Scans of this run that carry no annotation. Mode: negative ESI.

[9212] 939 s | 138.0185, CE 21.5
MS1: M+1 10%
64.2392 3
70.8745 19
72.6168 3
108.0204 10
111.0075 4
138.0185 100

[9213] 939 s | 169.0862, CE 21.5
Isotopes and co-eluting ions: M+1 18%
67.9049 3
71.0487 10
97.0640 5
100.9295 3
125.0598 7
125.0959 100
169.0860 40

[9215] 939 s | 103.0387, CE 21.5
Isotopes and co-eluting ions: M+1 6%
57.0331 100
59.0487 14
59.8905 6
100.9245 17
103.0387 29

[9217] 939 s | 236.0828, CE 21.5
50.0136 7
54.9767 9
91.9298 20
103.9187 32
158.9832 9
174.0087 21
176.0246 77
178.0402 100
224.2569 10
236.0829 29

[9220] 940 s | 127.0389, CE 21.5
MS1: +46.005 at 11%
70.5859 100
83.0487 43
91.2720 11
93.1500 14
104.4863 13
111.5587 13
127.0389 28

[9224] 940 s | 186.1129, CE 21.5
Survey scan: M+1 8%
70.9133 7
70.9174 7
87.8884 2
125.0959 60
142.8971 6
158.8920 14
161.9893 2
186.1127 100

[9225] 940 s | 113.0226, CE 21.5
59.0488 1
68.9943 100

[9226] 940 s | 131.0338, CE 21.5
54.0447 11
85.0642 26
87.0437 100
99.9244 40
113.9250 87
131.0336 42

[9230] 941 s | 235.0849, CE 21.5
73.9269 15
90.9321 56
102.9321 20
103.9186 18
106.9270 24
128.9841 30
145.0159 100
145.9297 14
146.9585 54

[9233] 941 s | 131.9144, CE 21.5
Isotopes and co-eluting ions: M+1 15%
51.9763 2
55.9137 2
65.9560 2
99.9243 10
100.9322 7
115.9194 100

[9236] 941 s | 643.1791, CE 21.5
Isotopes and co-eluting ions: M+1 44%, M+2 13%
53.0327 5
56.0137 5
83.9965 5
86.9873 5
100.9322 17
115.9195 41
158.9745 100
489.0176 5
537.8889 7

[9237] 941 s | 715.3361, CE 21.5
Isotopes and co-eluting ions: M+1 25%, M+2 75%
68.9942 12
96.8704 3
107.8721 3
112.9842 100
217.0815 4
222.8695 3
255.2320 4
279.2337 6
280.2343 3
286.9222 3
441.7846 4
565.3637 6
696.3361 3

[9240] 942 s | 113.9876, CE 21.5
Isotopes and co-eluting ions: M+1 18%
59.0486 2
68.9943 100
69.9976 73
97.9299 7
100.8760 1
113.9877 14

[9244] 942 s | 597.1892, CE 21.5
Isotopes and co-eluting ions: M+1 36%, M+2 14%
92.8683 2
100.9321 17
112.9840 14
115.9194 40
116.9761 2
158.9745 100
258.7355 2
266.7575 2
441.7971 3

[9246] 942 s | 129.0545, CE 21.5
54.9200 29
68.0618 33
71.0694 94
71.0737 100
84.9835 54
85.0280 78
89.1177 40
97.0161 34
99.9245 70
101.0230 78
129.0546 47

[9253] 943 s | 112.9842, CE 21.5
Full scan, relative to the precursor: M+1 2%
59.0487 1
68.9943 100
112.9842 10

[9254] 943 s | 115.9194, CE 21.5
99.9244 12
115.9194 100

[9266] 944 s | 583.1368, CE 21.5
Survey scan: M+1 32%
100.9323 26
115.9194 82
144.9224 100
150.0830 19
162.8885 16
323.9513 19
381.0595 18
435.2634 19
440.7834 18
476.9128 22
485.6602 19
485.7355 21

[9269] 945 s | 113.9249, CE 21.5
59.0487 3
63.9483 2
68.9943 96
69.9976 91
70.0285 2
83.8953 2
97.9299 12
113.9249 100

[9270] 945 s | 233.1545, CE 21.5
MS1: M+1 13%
83.0484 1
100.9244 1
129.0681 1
158.9301 1
159.0651 1
188.9418 3
211.9837 1
233.1541 100

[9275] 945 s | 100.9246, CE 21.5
99.9244 31
100.8973 1
100.9028 1
100.9246 33
100.9322 100
100.9645 1
101.0230 1

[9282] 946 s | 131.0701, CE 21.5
59.0123 14
69.0993 9
85.0643 29
87.0437 53
99.9242 37
113.0231 10
113.9249 100
131.0701 54

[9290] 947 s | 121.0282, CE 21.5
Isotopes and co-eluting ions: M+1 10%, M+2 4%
94.0283 5
121.0282 100

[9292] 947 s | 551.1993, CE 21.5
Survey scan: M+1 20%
68.9943 11
87.9096 2
112.9843 100
124.9687 2
165.8168 2
314.8201 2
514.8194 2

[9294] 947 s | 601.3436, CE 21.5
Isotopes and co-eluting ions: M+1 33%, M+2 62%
112.9843 4
226.0609 3
266.1019 3
407.8127 4
565.3669 100

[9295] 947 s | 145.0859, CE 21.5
83.0486 5
99.0801 3
99.9243 5
100.9322 50
101.0596 5
101.9325 6
115.9194 100
116.9196 13
116.9274 4
145.0858 5

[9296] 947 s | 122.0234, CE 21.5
55.0465 6
69.9739 37
69.9782 28
94.0282 35
99.0030 7
122.0234 100

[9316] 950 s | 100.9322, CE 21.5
83.9287 1
88.0894 1
100.9322 100

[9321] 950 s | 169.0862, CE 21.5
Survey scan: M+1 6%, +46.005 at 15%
64.8877 3
71.0488 7
75.9443 3
84.9351 3
97.0646 5
123.0806 4
125.0597 6
125.0959 100
150.1080 4
165.1572 4
165.1701 4
169.0860 43

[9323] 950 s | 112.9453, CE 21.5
59.0488 1
68.9942 100

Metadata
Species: Solanum lycopersicum
Acquired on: Thermo Q Exactive Plus Orbitrap
Method: C30 reversed phase, negative mode
Material: roots
Strain: Moneymaker
Extract: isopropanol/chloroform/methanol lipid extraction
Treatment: control (no waterlogging)
Run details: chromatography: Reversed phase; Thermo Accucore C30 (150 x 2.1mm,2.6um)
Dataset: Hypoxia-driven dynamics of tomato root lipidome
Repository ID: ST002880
